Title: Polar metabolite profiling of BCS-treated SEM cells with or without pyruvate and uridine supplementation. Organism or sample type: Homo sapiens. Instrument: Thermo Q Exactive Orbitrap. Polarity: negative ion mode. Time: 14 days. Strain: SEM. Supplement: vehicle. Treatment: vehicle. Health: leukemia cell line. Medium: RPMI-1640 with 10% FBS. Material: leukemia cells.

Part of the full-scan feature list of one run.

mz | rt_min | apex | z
135.025 | 11.25 | 1.4e5 | -
362.051 | 11.25 | 6.1e4 | -
257.981 | 11.28 | 1.7e5 | -
197.973 | 11.28 | 1.0e5 | -
134.988 | 11.28 | 8.9e4 | -
426.042 | 11.28 | 6.6e4 | -
133.087 | 11.30 | 6.7e4 | -
602.987 | 11.30 | 6.0e4 | -
127.040 | 11.33 | 7.5e4 | -
139.994 | 11.33 | 5.4e4 | -
239.003 | 11.35 | 9.2e4 | -
388.966 | 11.35 | 8.3e4 | -
199.134 | 11.35 | 6.2e4 | -
193.008 | 11.35 | 6.0e4 | -
123.999 | 11.38 | 1.1e6 | -
143.108 | 11.38 | 1.1e6 | -
112.988 | 11.38 | 3.0e5 | -
197.977 | 11.38 | 2.8e5 | -
578.960 | 11.38 | 1.8e5 | -
362.997 | 11.38 | 1.4e5 | -
392.036 | 11.38 | 1.3e5 | -
197.974 | 11.38 | 1.0e5 | -
114.019 | 11.38 | 9.9e4 | -
127.076 | 11.38 | 8.9e4 | -
178.992 | 11.38 | 7.3e4 | -
99.045 | 11.38 | 6.8e4 | -
102.020 | 11.38 | 5.9e4 | -
404.028 | 11.38 | 5.6e4 | -
96.009 | 11.38 | 5.4e4 | -
303.083 | 11.40 | 1.2e6 | 1
115.076 | 11.40 | 8.0e5 | -
87.009 | 11.40 | 4.0e5 | -
87.045 | 11.40 | 3.4e5 | -
408.059 | 11.40 | 1.9e5 | -
341.073 | 11.40 | 9.5e4 | 1
177.092 | 11.40 | 9.2e4 | -
206.030 | 11.40 | 9.0e4 | -
275.088 | 11.40 | 6.6e4 | -
163.061 | 11.40 | 6.6e4 | -
111.045 | 11.40 | 5.6e4 | -
129.019 | 11.43 | 1.2e6 | -
118.998 | 11.43 | 8.9e5 | -
285.073 | 11.43 | 4.4e5 | 1
154.975 | 11.43 | 3.6e5 | -
335.006 | 11.43 | 1.5e5 | -
184.986 | 11.43 | 1.2e5 | -
198.062 | 11.43 | 9.6e4 | -
533.087 | 11.43 | 6.1e4 | 1
325.065 | 11.43 | 5.8e4 | -
211.134 | 11.43 | 5.7e4 | -
149.009 | 11.46 | 2.2e5 | -
245.030 | 11.46 | 9.9e4 | -
295.031 | 11.46 | 6.8e4 | -
235.046 | 11.46 | 6.8e4 | -
146.046 | 11.46 | 5.9e4 | -
125.061 | 11.46 | 5.3e4 | -
425.073 | 11.48 | 1.3e5 | -
334.046 | 11.48 | 7.0e4 | -
335.043 | 11.50 | 2.1e5 | 1
152.989 | 11.51 | 6.1e5 | -
426.069 | 11.51 | 4.9e5 | -
402.011 | 11.51 | 1.8e5 | -
197.999 | 11.51 | 9.4e4 | -
365.036 | 11.51 | 7.2e4 | -
381.981 | 11.51 | 5.8e4 | -
257.030 | 11.51 | 5.6e4 | -
138.014 | 11.51 | 5.6e4 | -
517.997 | 11.51 | 5.3e4 | -
192.023 | 11.53 | 7.9e4 | -
172.142 | 11.53 | 5.9e4 | -
190.036 | 11.53 | 5.8e4 | -
129.019 | 11.56 | 1.1e6 | -
108.004 | 11.56 | 2.5e5 | -
197.913 | 11.56 | 1.3e5 | -
427.074 | 11.56 | 6.1e4 | -
147.030 | 11.58 | 8.3e5 | -
367.052 | 11.58 | 4.0e5 | 1
197.977 | 11.58 | 3.0e5 | -
172.958 | 11.58 | 2.0e5 | -
385.062 | 11.58 | 1.4e5 | 1
168.981 | 11.58 | 9.6e4 | -
359.043 | 11.58 | 7.6e4 | -
351.057 | 11.58 | 6.9e4 | -
375.038 | 11.58 | 6.5e4 | -
277.056 | 11.58 | 6.5e4 | -
154.003 | 11.58 | 6.5e4 | -
108.992 | 11.58 | 5.8e4 | -
130.051 | 11.58 | 5.7e4 | -
123.999 | 11.61 | 1.1e6 | -
115.076 | 11.61 | 7.1e5 | -
112.988 | 11.61 | 2.8e5 | -
198.063 | 11.61 | 1.1e5 | -
185.987 | 11.61 | 8.5e4 | -
146.025 | 11.61 | 7.6e4 | -
174.017 | 11.61 | 5.9e4 | -
156.001 | 11.61 | 5.9e4 | -
227.129 | 11.61 | 5.6e4 | -
279.036 | 11.63 | 7.8e4 | -
134.047 | 11.63 | 5.6e4 | -
148.033 | 11.63 | 5.4e4 | -
198.059 | 11.66 | 1.3e5 | -
643.119 | 11.66 | 1.3e5 | 1
391.982 | 11.66 | 1.1e5 | -
126.020 | 11.66 | 5.8e4 | -
167.989 | 11.66 | 5.4e4 | -
267.036 | 11.68 | 2.7e5 | -
129.019 | 11.69 | 1.2e6 | -
112.988 | 11.69 | 2.6e5 | -
197.913 | 11.69 | 1.5e5 | -
468.958 | 11.69 | 1.2e5 | -
744.086 | 11.69 | 1.1e5 | -
205.035 | 11.69 | 8.1e4 | -
153.092 | 11.69 | 5.4e4 | -
409.099 | 11.71 | 1.1e5 | 1
390.981 | 11.71 | 7.3e5 | -
87.009 | 11.71 | 4.2e5 | -
312.008 | 11.71 | 3.1e5 | -
393.048 | 11.71 | 2.3e5 | -
389.985 | 11.71 | 1.7e5 | -
100.988 | 11.71 | 1.5e5 | -
197.972 | 11.71 | 9.3e4 | -
112.999 | 11.71 | 8.0e4 | -
371.538 | 11.71 | 5.9e4 | -
170.028 | 11.71 | 5.5e4 | -
427.053 | 11.74 | 2.3e5 | -
441.050 | 11.74 | 1.4e5 | 1
235.027 | 11.74 | 6.0e4 | -
315.001 | 11.74 | 5.5e4 | -
307.011 | 11.76 | 2.5e5 | 1
281.015 | 11.76 | 1.8e5 | 1
259.007 | 11.76 | 5.9e4 | -
145.123 | 11.76 | 5.7e4 | -
277.018 | 11.78 | 8.4e4 | -
321.008 | 11.79 | 2.2e5 | -
290.947 | 11.79 | 1.5e5 | -
128.968 | 11.79 | 8.7e4 | -
432.985 | 11.79 | 7.0e4 | -
617.956 | 11.79 | 5.7e4 | -
298.917 | 11.81 | 8.9e4 | -
220.939 | 11.81 | 6.9e5 | -
210.972 | 11.81 | 6.0e5 | -
148.955 | 11.81 | 1.5e5 | -
273.006 | 11.81 | 1.4e5 | -
135.945 | 11.81 | 8.7e4 | -
202.941 | 11.81 | 6.2e4 | -
132.995 | 11.81 | 6.0e4 | -
614.151 | 11.81 | 5.9e4 | -
289.949 | 11.83 | 1.1e5 | -
288.949 | 11.84 | 1.1e6 | -
265.020 | 11.84 | 4.8e5 | -
287.953 | 11.84 | 3.4e5 | -
200.965 | 11.84 | 3.1e5 | -
110.970 | 11.84 | 2.2e5 | -
209.976 | 11.84 | 1.6e5 | -
166.975 | 11.84 | 8.8e4 | -
312.943 | 11.84 | 7.8e4 | 1
278.998 | 11.84 | 7.2e4 | -
78.959 | 11.84 | 5.8e4 | -
123.999 | 11.87 | 1.1e6 | -
112.988 | 11.87 | 2.6e5 | -
270.939 | 11.87 | 2.3e5 | -
366.927 | 11.87 | 2.2e5 | 1
116.983 | 11.87 | 1.5e5 | -
201.040 | 11.87 | 5.8e4 | -
365.931 | 11.87 | 5.7e4 | -
269.942 | 11.87 | 5.5e4 | -
611.148 | 11.89 | 1.6e5 | 1
348.917 | 11.89 | 7.5e4 | -
87.009 | 11.89 | 3.5e5 | -
588.076 | 11.89 | 1.7e5 | -
143.035 | 11.89 | 7.0e4 | -
198.954 | 11.89 | 6.9e4 | -
96.960 | 11.92 | 4.2e5 | -
204.999 | 11.92 | 1.8e5 | -
617.155 | 11.92 | 1.3e5 | 1
452.083 | 11.92 | 1.3e5 | 1
154.996 | 11.92 | 6.3e4 | -
208.938 | 11.92 | 6.3e4 | -
197.970 | 11.92 | 6.0e4 | -
109.041 | 11.92 | 5.6e4 | -
197.978 | 11.94 | 3.1e5 | -
152.035 | 11.94 | 6.9e4 | -
317.936 | 11.97 | 6.9e4 | -
398.967 | 11.99 | 6.4e4 | -
391.032 | 11.99 | 8.1e5 | 1
408.046 | 11.99 | 3.5e5 | -
390.036 | 11.99 | 1.9e5 | -
118.041 | 11.99 | 1.0e5 | -
261.073 | 11.99 | 9.1e4 | -
135.971 | 11.99 | 5.9e4 | -
194.928 | 12.02 | 5.8e5 | -
216.909 | 12.02 | 2.9e5 | -
272.992 | 12.02 | 2.2e5 | -
118.942 | 12.02 | 1.6e5 | -
492.931 | 12.02 | 1.1e5 | -
174.937 | 12.02 | 1.1e5 | -
98.956 | 12.02 | 9.1e4 | -
252.914 | 12.02 | 9.1e4 | -
288.987 | 12.02 | 7.9e4 | -
272.041 | 12.02 | 6.2e4 | -
